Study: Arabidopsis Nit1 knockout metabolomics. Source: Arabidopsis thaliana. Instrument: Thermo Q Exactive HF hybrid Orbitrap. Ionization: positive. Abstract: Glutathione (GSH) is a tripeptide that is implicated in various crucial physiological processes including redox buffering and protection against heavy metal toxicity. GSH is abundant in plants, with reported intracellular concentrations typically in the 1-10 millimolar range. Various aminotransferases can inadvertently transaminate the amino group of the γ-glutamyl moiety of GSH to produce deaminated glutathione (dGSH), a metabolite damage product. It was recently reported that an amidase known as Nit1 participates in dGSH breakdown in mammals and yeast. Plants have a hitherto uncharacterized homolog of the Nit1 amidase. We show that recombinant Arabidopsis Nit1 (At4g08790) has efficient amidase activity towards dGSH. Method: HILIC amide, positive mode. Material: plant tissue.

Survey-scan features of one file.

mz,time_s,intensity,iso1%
261.0375,576,3.8e6,-
84.0446,576,2.2e6,-
74.0966,576,1.9e6,4
275.1242,576,7.4e6,12
326.1273,576,4.1e6,15
424.1026,576,4.0e6,19
318.1301,576,3.9e6,12
204.1347,576,3.5e6,11
262.1038,576,2.6e6,9
237.0162,576,1.3e6,-
219.0057,576,1.2e6,-
273.0374,576,1.0e6,-
147.0766,577,4.7e6,-
119.0817,577,2.6e6,-
358.1615,577,2.4e6,15
219.1342,577,8.6e5,-
88.0759,578,5.4e6,-
164.0742,579,6.8e6,-
304.1872,579,5.2e6,11
118.0653,579,1.8e6,-
76.0395,579,8.5e5,-
147.0766,579,5.4e6,-
119.0817,579,4.0e6,-
471.1828,579,1.8e6,25
360.1506,580,3.7e6,15
123.0554,580,1.2e6,-
343.1240,580,9.9e5,-
286.1402,580,1.9e6,16
298.0973,580,9.3e5,-
302.1175,580,1.1e6,16
136.0620,580,9.6e5,-
184.0825,580,8.8e5,-
88.0760,581,4.6e6,-
123.0554,581,4.5e6,6
164.0742,581,4.2e6,-
332.5623,581,3.4e6,23
421.1217,581,2.3e6,18
127.0391,581,1.9e6,-
184.0640,581,1.1e6,-
184.0665,581,9.9e5,-
337.1723,582,6.9e6,13
102.0552,582,3.7e6,-
248.0882,582,1.1e6,-
308.1092,582,8.8e5,9
290.0987,582,1.5e6,11
109.0286,582,1.2e6,-
98.9844,583,6.8e6,-
401.0616,583,1.3e6,-
521.0676,583,6.4e6,14
207.0057,583,4.7e6,8
306.0953,583,1.8e6,5
444.1037,583,1.6e6,14
248.1245,584,2.0e6,10
283.0195,584,9.0e5,-
503.0570,584,8.4e5,-
502.1170,584,2.4e6,18
200.0321,584,2.0e6,-
277.1400,584,1.7e6,13
332.1458,584,1.5e6,-
306.6543,584,1.3e6,23
130.0501,585,7.3e6,-
374.1300,585,5.6e6,13
295.1141,585,1.7e6,15
595.1045,585,2.1e6,16
380.1323,585,3.1e6,13
309.1297,585,2.1e6,12
304.1619,585,1.8e6,10
258.1105,585,1.7e6,-
669.1415,585,1.2e6,-
83.7667,585,1.2e6,-
357.0563,585,1.0e6,-
198.0892,585,9.5e5,-
184.0835,585,8.5e5,-
489.1155,586,1.7e6,16
120.0657,586,8.8e5,-
84.0446,587,2.4e6,-
177.0873,587,1.9e6,7
147.0766,587,6.8e6,-
102.0552,587,2.9e6,-
74.0966,587,1.9e6,-
223.0752,588,9.7e5,-
118.0653,589,1.5e6,-
246.2180,589,1.2e6,-
207.0979,589,2.7e6,8
84.0445,590,1.9e6,-
608.0899,590,1.7e6,18
144.0658,590,4.1e6,7
168.0658,590,2.4e6,10
126.0552,590,1.2e6,-
100.0759,590,7.4e6,-
262.1402,590,2.9e6,10
133.0279,591,3.6e6,-
290.1464,591,2.1e6,14
98.9843,591,2.3e6,-
102.0551,591,2.0e6,-
248.0221,591,9.6e5,-
289.0494,592,3.0e6,11
123.0555,592,2.4e6,-
148.0602,592,2.0e6,7
140.9950,592,1.6e6,-
